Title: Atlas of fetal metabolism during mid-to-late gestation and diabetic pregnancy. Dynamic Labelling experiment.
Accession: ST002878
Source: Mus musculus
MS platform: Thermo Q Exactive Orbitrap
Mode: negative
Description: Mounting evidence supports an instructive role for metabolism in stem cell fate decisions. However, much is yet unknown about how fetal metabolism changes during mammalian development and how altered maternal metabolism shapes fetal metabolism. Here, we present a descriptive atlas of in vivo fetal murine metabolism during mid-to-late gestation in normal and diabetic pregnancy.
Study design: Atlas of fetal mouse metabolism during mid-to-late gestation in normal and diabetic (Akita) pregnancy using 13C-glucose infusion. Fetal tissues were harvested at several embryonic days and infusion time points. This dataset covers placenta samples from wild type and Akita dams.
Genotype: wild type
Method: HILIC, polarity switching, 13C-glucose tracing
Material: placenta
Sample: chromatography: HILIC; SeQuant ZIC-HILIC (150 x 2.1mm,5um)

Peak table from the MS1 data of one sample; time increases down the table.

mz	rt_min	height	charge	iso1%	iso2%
196.894	8.52	1.2e5	-	-	-
456.845	8.52	1.2e5	-	-	-
220.899	8.52	1.1e5	-	-	-
412.881	8.52	1.0e5	-	-	-
98.972	8.52	9.7e4	-	-	-
158.924	8.52	9.5e4	-	-	-
318.876	8.52	9.3e4	-	-	-
254.912	8.52	8.0e4	-	-	-
554.821	8.52	8.0e4	-	-	-
352.860	8.52	7.8e4	-	-	-
236.902	8.52	7.0e4	-	-	-
220.882	8.52	6.9e4	-	-	-
356.998	8.52	6.7e4	-	-	-
532.839	8.52	6.0e4	-	-	-
330.878	8.52	6.0e4	-	-	-
450.837	8.52	5.6e4	-	-	-
472.819	8.52	5.5e4	-	-	-
178.883	8.52	5.5e4	-	-	-
276.865	8.52	5.0e4	-	-	-
378.980	8.52	4.4e4	-	-	-
570.795	8.52	3.5e4	-	-	-
592.777	8.52	3.3e4	-	-	-
136.984	8.52	3.3e4	-	-	-
334.879	8.52	3.2e4	-	-	-
285.049	8.52	3.2e4	-	-	-
286.012	8.52	3.1e4	-	-	-
445.017	8.52	2.6e4	-	-	-
451.125	8.52	2.4e4	-	-	-
356.860	8.52	2.3e4	-	-	-
152.934	8.52	2.1e4	-	-	-
334.850	8.52	2.1e4	-	-	-
356.831	8.52	2.0e4	-	-	-
126.055	8.52	1.3e4	-	-	-
174.946	8.58	1.3e5	-	-	-
96.971	8.58	6.0e4	-	-	-
576.803	8.58	5.2e4	-	-	-
336.061	8.58	5.2e4	-	-	-
582.120	8.58	5.1e4	-	-	-
387.116	8.58	4.2e4	-	-	-
340.857	8.58	4.2e4	-	-	-
261.037	8.58	4.1e4	-	-	-
610.164	8.58	3.8e4	-	-	-
167.943	8.58	2.7e4	-	-	-
598.785	8.58	2.2e4	-	-	-
202.118	8.58	2.2e4	-	-	-
396.852	8.58	2.1e4	-	-	-
125.899	8.58	2.0e4	-	-	-
396.824	8.58	2.0e4	-	-	-
494.801	8.58	1.9e4	-	-	-
374.842	8.58	1.9e4	-	-	-
156.947	8.58	1.9e4	-	-	-
276.988	8.58	1.8e4	-	-	-
209.018	8.58	1.2e4	-	-	-
265.042	8.63	1.2e5	-	-	-
262.032	8.63	8.8e4	-	-	-
467.033	8.63	7.4e4	-	-	-
348.025	8.63	6.1e4	-	-	-
269.054	8.63	4.1e4	-	-	-
358.868	8.63	3.7e4	-	-	-
565.010	8.63	3.6e4	-	-	-
326.972	8.63	3.2e4	-	-	-
478.826	8.63	3.1e4	-	-	-
274.954	8.63	2.8e4	-	-	-
380.850	8.63	2.7e4	-	-	-
316.858	8.63	2.6e4	-	-	-
362.839	8.63	1.5e4	-	-	-
116.078	8.63	1.1e4	-	-	-
260.025	8.69	1.2e5	-	-	-
306.082	8.69	8.8e4	-	-	-
158.943	8.69	7.3e4	-	-	-
72.992	8.69	7.2e4	-	-	-
154.995	8.69	6.8e4	-	-	-
308.991	8.69	6.3e4	-	-	-
152.001	8.69	5.9e4	-	-	-
289.017	8.69	3.9e4	-	-	-
195.991	8.69	3.8e4	-	-	-
90.026	8.69	3.0e4	-	-	-
133.021	8.69	2.8e4	-	-	-
500.809	8.69	2.1e4	-	-	-
241.544	8.69	2.0e4	-	-	-
498.939	8.69	1.5e4	-	-	-
504.082	8.74	1.7e5	1	17	-
260.892	8.74	1.0e5	-	-	-
238.909	8.74	7.6e4	-	-	-
236.987	8.74	7.2e4	-	-	-
143.045	8.74	6.3e4	-	-	-
435.118	8.74	4.8e4	-	-	-
651.115	8.74	3.7e4	-	-	-
602.059	8.74	3.0e4	-	-	-
177.033	8.74	2.8e4	-	-	-
175.017	8.74	2.0e4	-	-	-
276.894	8.74	1.6e4	-	-	-
114.957	8.74	1.3e4	-	-	-
146.986	8.74	1.3e4	-	-	-
283.029	8.80	1.5e5	-	-	-
601.137	8.80	1.2e5	1	20	-
125.023	8.80	1.2e5	-	-	-
320.996	8.80	1.1e5	-	-	-
215.032	8.80	9.4e4	-	-	-
241.029	8.80	9.3e4	-	-	-
228.048	8.80	8.9e4	-	-	-
99.007	8.80	8.0e4	-	-	-
141.018	8.80	8.0e4	-	-	-
292.042	8.80	7.2e4	-	-	-
159.028	8.80	6.0e4	-	-	-
348.954	8.80	5.9e4	-	-	-
342.977	8.80	5.4e4	-	-	-
219.047	8.80	5.3e4	-	-	-
177.039	8.80	4.9e4	-	-	-
526.064	8.80	4.7e4	-	-	-
293.046	8.80	4.3e4	-	-	-
418.972	8.80	4.3e4	-	-	-
320.074	8.80	4.0e4	-	-	-
302.985	8.80	3.9e4	-	-	-
88.987	8.80	3.7e4	-	-	-
462.936	8.80	3.2e4	-	-	-
234.913	8.80	2.9e4	-	-	-
336.970	8.80	2.8e4	-	-	-
97.028	8.80	2.8e4	-	-	-
252.923	8.80	2.3e4	-	-	-
342.056	8.80	2.3e4	-	-	-
468.913	8.80	2.2e4	-	-	-
398.129	8.80	2.0e4	-	-	-
83.012	8.80	1.8e4	-	-	-
235.991	8.80	1.8e4	-	-	-
122.033	8.80	1.7e4	-	-	-
100.003	8.80	1.4e4	-	-	-
152.985	8.85	1.6e5	-	-	-
228.995	8.85	1.6e5	-	-	-
75.007	8.85	1.0e5	-	-	-
319.043	8.85	9.4e4	-	-	-
157.010	8.85	9.1e4	-	-	-
405.100	8.85	8.8e4	-	-	-
444.090	8.85	4.8e4	-	-	-
135.023	8.85	4.7e4	-	-	-
143.033	8.85	4.7e4	-	-	-
221.011	8.85	4.2e4	-	-	-
605.192	8.85	3.7e4	-	-	-
443.139	8.85	3.6e4	-	-	-
281.087	8.85	3.0e4	-	-	-
263.077	8.85	1.9e4	-	-	-
421.074	8.85	1.8e4	-	-	-
206.987	8.85	1.7e4	-	-	-
104.034	8.85	1.6e4	-	-	-
116.933	8.85	1.4e4	-	-	-
535.035	8.91	1.2e5	1	16	-
383.118	8.91	1.2e5	1	17	-
425.128	8.91	8.1e4	-	-	-
221.065	8.91	6.0e4	-	-	-
271.104	8.91	4.0e4	-	-	-
119.033	8.91	1.4e4	-	-	-
184.060	8.91	1.1e4	-	-	-
168.989	8.96	1.1e5	-	-	-
685.005	8.96	9.0e4	-	-	-
706.986	8.96	8.4e4	1	19	-
402.079	8.96	6.7e4	-	-	-
262.993	8.96	6.0e4	-	-	-
603.002	8.96	4.2e4	-	-	-
728.968	8.96	3.7e4	-	-	-
590.037	8.96	2.1e4	-	-	-
826.945	8.96	2.1e4	-	-	-
145.013	8.96	1.7e4	-	-	-
220.886	8.96	1.6e4	-	-	-
267.014	8.96	1.4e4	-	-	-
522.040	9.02	1.6e5	1	15	-
175.035	9.02	1.4e5	-	-	-
453.019	9.02	1.3e5	1	16	-
609.009	9.02	1.2e5	1	22	-
203.103	9.02	9.7e4	-	-	-
469.043	9.02	8.3e4	-	-	-
304.060	9.02	7.9e4	-	-	-
285.030	9.02	6.2e4	-	-	-
272.088	9.02	5.0e4	-	-	-
630.991	9.02	4.8e4	-	-	-
283.524	9.02	3.7e4	-	-	-
750.951	9.02	3.5e4	-	-	-
593.048	9.02	2.8e4	-	-	-
386.015	9.02	2.6e4	-	-	-
624.983	9.02	2.4e4	-	-	-
307.994	9.02	2.4e4	-	-	-
267.957	9.02	2.0e4	-	-	-
189.076	9.02	1.8e4	-	-	-
646.965	9.02	1.7e4	-	-	-
364.081	9.02	1.7e4	-	-	-
219.977	9.02	1.6e4	-	-	-
652.973	9.02	1.3e4	-	-	-
343.926	9.02	1.0e4	-	-	-
480.999	9.08	6.4e4	-	-	-
340.876	9.08	1.6e4	-	-	-
122.033	9.08	1.5e4	-	-	-
137.023	9.08	1.2e4	-	-	-
536.067	9.14	1.5e5	1	18	-
258.991	9.14	1.5e5	-	-	-
224.915	9.14	1.3e5	-	-	-
282.084	9.14	5.3e4	-	-	-
280.881	9.14	2.6e4	-	-	-
267.530	9.14	2.4e4	-	-	-
386.846	9.14	1.9e4	-	-	-
406.848	9.14	1.6e4	-	-	-
236.104	9.14	1.5e4	-	-	-
